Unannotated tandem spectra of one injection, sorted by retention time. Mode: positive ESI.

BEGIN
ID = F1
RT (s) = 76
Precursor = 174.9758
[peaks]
[106.997,100%]
[116.003,86%]
[137.000,70%]
[97.994,49%]
[146.005,49%]
[125.009,30%]
[156.960,26%]
[147.001,25%]
[108.991,17%]
[107.996,16%]
[138.949,14%]
[110.993,10%]
[137.997,9%]
[113.059,9%]
END

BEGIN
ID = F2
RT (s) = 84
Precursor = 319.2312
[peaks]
[162.971,100%]
[240.988,56%]
[180.981,21%]
[258.999,20%]
[164.971,10%]
[194.086,8%]
[204.999,7%]
[135.985,7%]
[198.991,7%]
[172.963,7%]
[296.913,7%]
[134.977,7%]
[192.961,6%]
[193.083,6%]
END

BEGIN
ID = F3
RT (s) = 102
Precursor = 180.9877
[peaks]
[101.000,100%]
[162.970,22%]
[141.955,14%]
[113.962,13%]
[97.964,13%]
[180.990,13%]
[143.979,11%]
[144.986,10%]
[148.000,10%]
[114.987,10%]
[140.051,10%]
[120.966,10%]
[140.011,9%]
[170.961,9%]
END

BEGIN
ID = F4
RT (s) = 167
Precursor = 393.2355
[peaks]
[391.210,100%]
[359.185,32%]
[373.194,31%]
[333.203,25%]
[240.095,23%]
[252.185,22%]
[263.177,21%]
[370.210,21%]
[375.211,21%]
[247.138,21%]
[313.210,20%]
[215.107,20%]
[265.094,20%]
[219.135,20%]
END

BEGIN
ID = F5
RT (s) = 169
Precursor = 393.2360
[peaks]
[391.207,100%]
[375.213,18%]
[377.218,17%]
[360.194,15%]
[359.142,13%]
[304.168,13%]
[373.200,12%]
[333.203,11%]
[209.063,10%]
[359.183,10%]
[274.106,10%]
[374.200,10%]
[257.153,9%]
[305.179,9%]
END

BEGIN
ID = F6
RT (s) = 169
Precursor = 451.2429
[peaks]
[391.204,100%]
[375.208,75%]
[408.687,73%]
[343.187,71%]
[362.708,65%]
[163.071,62%]
[200.068,58%]
[311.197,58%]
[367.141,58%]
[423.665,58%]
[316.841,56%]
[415.199,55%]
[171.013,54%]
[389.181,54%]
END

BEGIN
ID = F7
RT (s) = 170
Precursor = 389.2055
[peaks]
[359.181,100%]
[275.121,34%]
[375.207,31%]
[373.201,25%]
[357.198,22%]
[303.167,21%]
[306.158,20%]
[245.154,19%]
[148.121,18%]
[304.138,18%]
[248.166,17%]
[319.240,17%]
[332.203,17%]
[154.981,17%]
END

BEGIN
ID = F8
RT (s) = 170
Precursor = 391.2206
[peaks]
[359.185,100%]
[357.197,89%]
[149.020,69%]
[287.157,68%]
[360.182,60%]
[373.198,54%]
[375.212,49%]
[341.166,45%]
[215.112,44%]
[389.193,44%]
[374.206,44%]
[299.155,38%]
[356.190,37%]
[361.264,37%]
END

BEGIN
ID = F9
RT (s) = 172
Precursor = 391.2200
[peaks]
[359.183,100%]
[389.191,56%]
[357.202,26%]
[373.199,25%]
[359.218,23%]
[361.193,17%]
[247.128,15%]
[235.128,15%]
[357.171,15%]
[303.160,14%]
[289.169,13%]
[360.186,13%]
[213.088,12%]
[304.164,12%]
END

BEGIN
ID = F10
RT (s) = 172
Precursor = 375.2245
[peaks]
[343.185,100%]
[357.202,58%]
[344.191,49%]
[288.166,30%]
[232.104,29%]
[245.150,26%]
[359.138,24%]
[183.118,23%]
[214.097,21%]
[373.197,20%]
[129.070,15%]
[359.187,15%]
[188.829,15%]
[301.209,15%]
END

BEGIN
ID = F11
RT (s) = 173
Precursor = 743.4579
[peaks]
[375.213,100%]
[393.223,60%]
[391.207,59%]
[377.225,33%]
[392.210,28%]
[343.185,27%]
[376.217,20%]
[389.192,17%]
[359.180,15%]
[390.192,12%]
[394.227,11%]
[409.221,10%]
[360.191,9%]
[373.201,9%]
END

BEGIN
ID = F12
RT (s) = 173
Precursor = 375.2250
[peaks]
[343.187,100%]
[357.203,31%]
[344.191,29%]
[288.168,25%]
[373.194,17%]
[232.105,17%]
[259.128,17%]
[231.099,16%]
[358.214,16%]
[345.200,16%]
[245.155,12%]
[359.217,12%]
[231.138,11%]
[273.148,11%]
END

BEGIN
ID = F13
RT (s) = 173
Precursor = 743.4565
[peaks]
[391.208,100%]
[375.214,99%]
[393.223,60%]
[343.186,27%]
[359.180,27%]
[376.215,26%]
[392.208,19%]
[377.228,18%]
[373.194,17%]
[357.201,12%]
[394.223,12%]
[390.197,11%]
[360.186,11%]
[389.187,9%]
END

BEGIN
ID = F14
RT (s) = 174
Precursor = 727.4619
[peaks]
[375.212,100%]
[376.218,27%]
[391.208,26%]
[343.187,20%]
[377.228,16%]
[359.216,15%]
[373.195,13%]
[344.191,10%]
[393.224,10%]
[360.222,6%]
[358.202,6%]
[357.202,5%]
[341.204,4%]
[389.189,4%]
END

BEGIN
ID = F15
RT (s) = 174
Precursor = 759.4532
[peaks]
[391.208,100%]
[393.221,46%]
[392.212,33%]
[375.213,27%]
[359.183,25%]
[407.202,22%]
[343.185,18%]
[405.185,13%]
[409.220,13%]
[373.197,12%]
[394.229,11%]
[389.193,11%]
[360.188,11%]
[390.198,10%]
END

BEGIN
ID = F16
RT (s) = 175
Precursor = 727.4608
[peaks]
[375.213,100%]
[376.217,25%]
[343.186,17%]
[391.208,17%]
[377.229,13%]
[359.217,12%]
[357.204,10%]
[373.197,9%]
[393.225,7%]
[359.180,5%]
[374.204,5%]
[360.218,5%]
[344.190,4%]
[288.161,4%]
END

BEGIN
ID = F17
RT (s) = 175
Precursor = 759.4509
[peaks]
[391.209,100%]
[392.211,41%]
[359.182,24%]
[393.222,19%]
[407.202,17%]
[375.213,10%]
[389.192,10%]
[357.201,10%]
[409.213,7%]
[376.217,5%]
[408.206,5%]
[377.222,5%]
[360.187,5%]
[374.201,5%]
END

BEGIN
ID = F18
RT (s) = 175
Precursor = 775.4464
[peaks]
[391.208,100%]
[407.203,61%]
[359.183,29%]
[375.214,26%]
[423.199,25%]
[409.214,24%]
[421.255,23%]
[393.218,23%]
[343.187,22%]
[405.188,22%]
[392.211,21%]
[408.207,17%]
[410.226,13%]
[389.188,13%]
END

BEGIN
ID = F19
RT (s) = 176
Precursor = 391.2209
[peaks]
[359.181,100%]
[360.184,22%]
[325.175,17%]
[357.204,16%]
[341.170,16%]
[389.192,14%]
[358.206,14%]
[287.159,12%]
[299.158,10%]
[231.099,9%]
[373.197,9%]
[361.191,9%]
[333.159,8%]
[327.154,8%]
END

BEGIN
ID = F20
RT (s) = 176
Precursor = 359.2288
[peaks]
[357.201,100%]
[147.116,38%]
[301.209,34%]
[159.024,22%]
[227.175,22%]
[304.017,21%]
[133.112,20%]
[147.045,20%]
[147.076,20%]
[231.064,20%]
[178.092,20%]
[338.915,20%]
[292.196,19%]
[344.268,19%]
END

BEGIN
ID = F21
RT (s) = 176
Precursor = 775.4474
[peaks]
[391.208,100%]
[407.202,64%]
[409.217,41%]
[375.212,27%]
[359.184,24%]
[423.199,19%]
[376.211,18%]
[392.210,18%]
[405.191,14%]
[360.225,12%]
[360.186,12%]
[406.192,12%]
[393.226,12%]
[389.193,11%]
END

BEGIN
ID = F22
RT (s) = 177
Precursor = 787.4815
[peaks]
[433.218,100%]
[391.208,57%]
[375.213,52%]
[435.232,49%]
[419.236,42%]
[359.216,40%]
[434.218,35%]
[373.197,25%]
[421.254,22%]
[423.202,20%]
[343.187,19%]
[421.178,17%]
[359.182,17%]
[407.200,16%]
END

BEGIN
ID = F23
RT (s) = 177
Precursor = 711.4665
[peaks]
[375.213,100%]
[359.214,43%]
[357.202,31%]
[343.186,30%]
[376.219,18%]
[358.210,13%]
[361.232,10%]
[344.188,9%]
[341.206,9%]
[360.227,8%]
[361.159,8%]
[373.198,8%]
[377.224,7%]
[435.238,7%]
END

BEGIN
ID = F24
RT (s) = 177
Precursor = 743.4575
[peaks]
[391.208,100%]
[375.213,89%]
[343.187,33%]
[376.216,24%]
[359.181,22%]
[392.210,20%]
[393.221,11%]
[357.202,10%]
[377.224,8%]
[344.190,7%]
[373.198,7%]
[389.194,6%]
[360.185,5%]
[394.224,5%]
END

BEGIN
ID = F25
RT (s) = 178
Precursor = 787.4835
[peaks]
[391.208,100%]
[435.232,78%]
[375.213,70%]
[433.219,60%]
[421.253,44%]
[359.178,42%]
[419.238,38%]
[407.197,35%]
[436.235,32%]
[434.221,31%]
[359.218,26%]
[403.208,26%]
[343.182,25%]
[423.195,23%]
END

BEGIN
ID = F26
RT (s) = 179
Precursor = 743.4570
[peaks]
[391.208,100%]
[375.214,68%]
[392.211,21%]
[376.216,15%]
[359.182,13%]
[343.187,11%]
[393.221,9%]
[377.227,6%]
[357.200,6%]
[373.196,4%]
[360.185,4%]
[389.193,3%]
[288.169,3%]
[344.189,2%]
END

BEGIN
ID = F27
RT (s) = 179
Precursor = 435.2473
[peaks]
[433.218,100%]
[403.210,74%]
[375.211,67%]
[357.198,50%]
[182.106,44%]
[358.210,39%]
[272.066,38%]
[121.063,35%]
[245.039,34%]
[355.180,33%]
[417.227,33%]
[177.092,32%]
[263.160,30%]
[107.088,30%]
END

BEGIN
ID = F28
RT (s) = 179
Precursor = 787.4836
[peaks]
[435.232,100%]
[433.218,91%]
[391.206,89%]
[375.211,89%]
[419.239,71%]
[421.248,45%]
[407.197,42%]
[423.195,27%]
[436.237,26%]
[437.248,25%]
[357.201,25%]
[420.242,25%]
[417.225,24%]
[389.192,23%]
END

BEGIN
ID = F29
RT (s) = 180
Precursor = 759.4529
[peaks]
[391.209,100%]
[392.211,22%]
[359.182,18%]
[393.221,9%]
[407.202,8%]
[357.202,6%]
[375.212,5%]
[389.190,4%]
[360.183,3%]
[408.204,2%]
[394.225,2%]
[341.170,2%]
[287.159,2%]
[339.192,2%]
END

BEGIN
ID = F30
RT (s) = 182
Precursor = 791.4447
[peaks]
[391.206,100%]
[423.199,45%]
[359.181,42%]
[421.219,34%]
[392.210,27%]
[421.250,22%]
[407.203,13%]
[422.219,12%]
[393.214,12%]
[360.184,11%]
[419.197,9%]
[341.173,9%]
[361.196,9%]
[425.215,9%]
END

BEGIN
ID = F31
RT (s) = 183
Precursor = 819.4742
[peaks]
[451.228,100%]
[391.209,72%]
[419.201,43%]
[392.210,27%]
[449.211,27%]
[359.181,26%]
[452.236,25%]
[357.202,16%]
[435.227,12%]
[407.202,11%]
[433.216,10%]
[450.215,10%]
[343.187,9%]
[393.219,9%]
END

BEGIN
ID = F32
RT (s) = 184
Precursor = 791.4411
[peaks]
[391.206,100%]
[421.219,51%]
[423.196,48%]
[359.181,37%]
[407.201,34%]
[422.217,20%]
[392.211,18%]
[357.204,17%]
[424.195,16%]
[422.257,14%]
[375.175,13%]
[389.189,11%]
[425.211,11%]
[341.173,11%]
END

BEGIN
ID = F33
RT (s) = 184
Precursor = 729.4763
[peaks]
[391.207,100%]
[359.216,31%]
[361.234,28%]
[359.180,27%]
[377.228,21%]
[392.210,21%]
[357.203,19%]
[375.214,18%]
[358.205,10%]
[393.219,10%]
[373.198,9%]
[360.219,7%]
[361.199,7%]
[287.157,7%]
END

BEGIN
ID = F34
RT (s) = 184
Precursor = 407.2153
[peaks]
[375.176,100%]
[247.127,47%]
[376.178,38%]
[373.196,35%]
[329.170,23%]
[247.089,22%]
[345.203,19%]
[405.188,17%]
[275.123,16%]
[315.161,16%]
[343.189,16%]
[169.096,15%]
[187.071,15%]
[248.129,15%]
END

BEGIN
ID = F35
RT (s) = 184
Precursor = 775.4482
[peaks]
[407.203,100%]
[391.207,38%]
[375.177,23%]
[408.206,20%]
[359.181,14%]
[392.210,10%]
[393.222,7%]
[376.180,5%]
[373.194,4%]
[287.160,4%]
[409.208,3%]
[345.198,3%]
[357.200,3%]
[360.181,3%]
END

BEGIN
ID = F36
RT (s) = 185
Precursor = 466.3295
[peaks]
[412.283,100%]
[430.292,60%]
[413.283,32%]
[337.250,20%]
[391.208,19%]
[319.235,18%]
[338.254,16%]
[448.301,15%]
[227.140,14%]
[431.299,13%]
[211.149,13%]
[199.145,11%]
[215.176,9%]
[158.083,8%]
END

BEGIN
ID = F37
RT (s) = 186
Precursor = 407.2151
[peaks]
[375.177,100%]
[247.132,33%]
[345.201,23%]
[405.190,21%]
[376.176,21%]
[303.152,20%]
[275.123,19%]
[390.199,19%]
[357.163,17%]
[330.213,17%]
[304.159,16%]
[246.077,15%]
[362.204,15%]
[305.086,15%]
END

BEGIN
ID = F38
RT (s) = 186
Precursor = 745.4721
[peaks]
[391.207,100%]
[375.213,44%]
[377.227,37%]
[392.210,32%]
[373.196,24%]
[393.220,24%]
[345.203,15%]
[378.231,15%]
[376.215,13%]
[359.216,10%]
[357.201,9%]
[360.184,9%]
[407.201,8%]
[287.162,8%]
END

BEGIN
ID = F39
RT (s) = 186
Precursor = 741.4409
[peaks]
[391.207,100%]
[373.197,68%]
[375.211,44%]
[377.225,26%]
[392.211,19%]
[374.200,16%]
[393.221,15%]
[389.193,13%]
[357.201,12%]
[339.192,11%]
[341.171,9%]
[357.164,8%]
[359.180,7%]
[376.215,7%]
END

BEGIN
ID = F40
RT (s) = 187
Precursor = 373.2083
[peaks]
[341.173,100%]
[357.206,53%]
[371.178,42%]
[356.196,40%]
[343.187,34%]
[175.150,33%]
[147.078,32%]
[240.147,29%]
[315.194,29%]
[159.116,27%]
[342.171,27%]
[149.094,27%]
[232.104,27%]
[281.189,25%]
END

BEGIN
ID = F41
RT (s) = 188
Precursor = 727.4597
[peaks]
[375.212,100%]
[373.200,99%]
[359.216,82%]
[377.227,71%]
[391.209,71%]
[357.202,39%]
[374.200,35%]
[361.229,29%]
[341.168,28%]
[392.212,25%]
[393.222,25%]
[356.194,16%]
[175.075,15%]
[231.098,15%]
END

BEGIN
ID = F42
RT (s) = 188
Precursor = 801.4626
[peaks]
[433.218,100%]
[391.209,66%]
[451.228,46%]
[434.223,43%]
[373.194,43%]
[393.223,35%]
[449.212,32%]
[436.234,30%]
[403.210,28%]
[407.199,27%]
[415.210,25%]
[437.244,24%]
[389.189,22%]
[418.217,21%]
END

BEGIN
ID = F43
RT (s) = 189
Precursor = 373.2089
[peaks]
[343.184,100%]
[341.171,69%]
[357.199,47%]
[339.191,46%]
[355.187,25%]
[287.158,21%]
[315.155,20%]
[340.193,19%]
[281.186,19%]
[240.141,18%]
[257.123,18%]
[231.096,17%]
[187.085,15%]
[206.135,14%]
END

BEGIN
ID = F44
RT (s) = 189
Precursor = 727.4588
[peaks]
[373.197,100%]
[375.211,90%]
[359.218,47%]
[377.228,34%]
[374.200,25%]
[357.202,21%]
[391.207,20%]
[341.170,17%]
[376.219,15%]
[360.222,15%]
[393.224,14%]
[361.196,13%]
[361.234,13%]
[359.184,12%]
END

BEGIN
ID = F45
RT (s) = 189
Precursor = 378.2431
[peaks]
[376.217,100%]
[233.111,70%]
[359.215,55%]
[290.180,48%]
[365.118,47%]
[241.159,44%]
[142.070,44%]
[361.222,44%]
[143.083,41%]
[360.227,40%]
[226.073,39%]
[375.212,38%]
[201.097,36%]
[193.116,35%]
END

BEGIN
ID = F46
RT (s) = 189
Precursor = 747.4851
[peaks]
[393.223,100%]
[391.207,53%]
[377.229,49%]
[361.196,48%]
[375.212,44%]
[394.227,32%]
[343.183,26%]
[378.226,15%]
[392.211,14%]
[376.214,13%]
[374.201,13%]
[359.214,12%]
[301.175,10%]
[362.195,10%]
END

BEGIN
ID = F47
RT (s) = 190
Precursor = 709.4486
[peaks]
[373.198,100%]
[359.218,80%]
[375.211,44%]
[374.203,33%]
[360.218,25%]
[361.235,25%]
[357.202,22%]
[343.185,21%]
[393.220,18%]
[357.159,14%]
[362.244,14%]
[389.188,12%]
[359.179,12%]
[339.188,12%]
END

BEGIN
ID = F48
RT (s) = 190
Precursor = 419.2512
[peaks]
[359.219,100%]
[417.219,40%]
[327.122,26%]
[357.171,22%]
[403.247,22%]
[248.067,21%]
[161.096,21%]
[266.097,21%]
[360.228,20%]
[327.190,19%]
[343.225,19%]
[117.077,18%]
[215.118,17%]
[385.190,17%]
END

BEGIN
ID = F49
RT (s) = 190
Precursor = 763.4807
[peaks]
[393.223,100%]
[391.207,29%]
[394.228,26%]
[361.197,25%]
[392.212,12%]
[362.201,9%]
[395.228,9%]
[343.187,9%]
[373.200,7%]
[407.200,6%]
[360.218,5%]
[417.222,5%]
[377.221,5%]
[359.223,5%]
END

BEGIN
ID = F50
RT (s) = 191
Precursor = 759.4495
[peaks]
[393.224,100%]
[391.207,61%]
[361.196,33%]
[394.229,20%]
[389.189,19%]
[392.210,14%]
[359.184,11%]
[373.194,10%]
[357.163,9%]
[407.196,8%]
[357.201,8%]
[377.229,8%]
[390.195,7%]
[343.184,7%]
END

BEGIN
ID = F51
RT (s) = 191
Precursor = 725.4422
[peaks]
[375.212,100%]
[373.197,98%]
[359.218,55%]
[391.208,39%]
[357.205,26%]
[389.190,24%]
[377.224,24%]
[374.200,22%]
[341.170,20%]
[393.223,18%]
[376.216,16%]
[378.231,15%]
[361.235,14%]
[345.199,14%]
END

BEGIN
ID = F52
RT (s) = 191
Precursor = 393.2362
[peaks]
[391.207,100%]
[361.197,57%]
[359.180,46%]
[362.204,25%]
[287.161,22%]
[329.170,22%]
[357.201,18%]
[259.129,17%]
[359.211,15%]
[343.187,13%]
[348.260,11%]
[233.113,10%]
[273.141,10%]
[177.087,10%]
END

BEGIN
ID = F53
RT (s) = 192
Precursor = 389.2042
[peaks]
[359.180,100%]
[357.166,97%]
[373.198,82%]
[361.198,64%]
[357.201,61%]
[358.168,58%]
[360.186,52%]
[175.082,50%]
[177.123,49%]
[233.113,49%]
[343.184,49%]
[376.219,49%]
[269.146,47%]
[317.176,47%]
END

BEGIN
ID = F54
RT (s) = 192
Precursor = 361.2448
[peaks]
[359.218,100%]
[331.145,16%]
[329.209,14%]
[328.198,11%]
[314.708,11%]
[332.149,11%]
[212.098,10%]
[337.119,10%]
[181.999,10%]
[244.180,10%]
[298.156,9%]
[285.186,9%]
[343.224,9%]
[359.176,9%]
END

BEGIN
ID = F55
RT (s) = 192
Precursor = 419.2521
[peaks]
[417.224,100%]
[359.213,74%]
[109.099,41%]
[386.205,41%]
[297.112,38%]
[360.225,34%]
[328.145,32%]
[341.199,31%]
[190.080,30%]
[151.035,28%]
[296.067,28%]
[171.112,27%]
[389.196,27%]
[361.229,26%]
END

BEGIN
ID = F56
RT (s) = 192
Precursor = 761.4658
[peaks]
[391.205,100%]
[393.225,86%]
[373.198,32%]
[394.231,24%]
[389.193,21%]
[361.196,17%]
[359.184,17%]
[411.185,16%]
[367.156,14%]
[419.241,14%]
[420.232,13%]
[287.165,13%]
[393.179,13%]
[315.156,12%]
END

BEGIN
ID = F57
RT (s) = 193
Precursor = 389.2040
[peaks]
[359.183,100%]
[357.164,93%]
[287.162,54%]
[358.168,54%]
[374.203,42%]
[136.971,40%]
[355.187,40%]
[357.203,37%]
[149.019,32%]
[289.170,32%]
[285.146,31%]
[373.198,31%]
[344.198,27%]
[341.166,26%]
END

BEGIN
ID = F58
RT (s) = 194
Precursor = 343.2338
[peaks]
[313.176,100%]
[229.151,35%]
[227.091,32%]
[341.201,30%]
[109.097,28%]
[83.889,27%]
[341.177,27%]
[152.061,26%]
[201.164,26%]
[165.074,25%]
[125.095,25%]
[315.195,25%]
[334.158,25%]
[339.235,25%]
END

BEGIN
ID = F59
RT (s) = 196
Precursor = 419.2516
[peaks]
[417.225,100%]
[359.221,76%]
[386.201,72%]
[385.190,70%]
[308.667,37%]
[357.161,37%]
[142.113,36%]
[360.216,36%]
[403.250,36%]
[165.064,35%]
[275.128,33%]
[341.080,33%]
[349.732,33%]
[355.241,32%]
END

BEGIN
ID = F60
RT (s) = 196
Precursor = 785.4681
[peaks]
[375.209,100%]
[435.231,80%]
[373.198,56%]
[433.217,24%]
[389.193,23%]
[377.222,22%]
[357.198,22%]
[341.213,20%]
[361.204,19%]
[343.186,19%]
[436.243,19%]
[374.199,19%]
[419.233,18%]
[437.248,18%]
END

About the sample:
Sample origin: Cyanobacteria
Instrument: maXis
Preparation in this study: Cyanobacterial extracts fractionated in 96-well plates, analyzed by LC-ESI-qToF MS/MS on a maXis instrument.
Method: LC-ESI-qToF MS/MS, maXis
Data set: Cyanobacteria
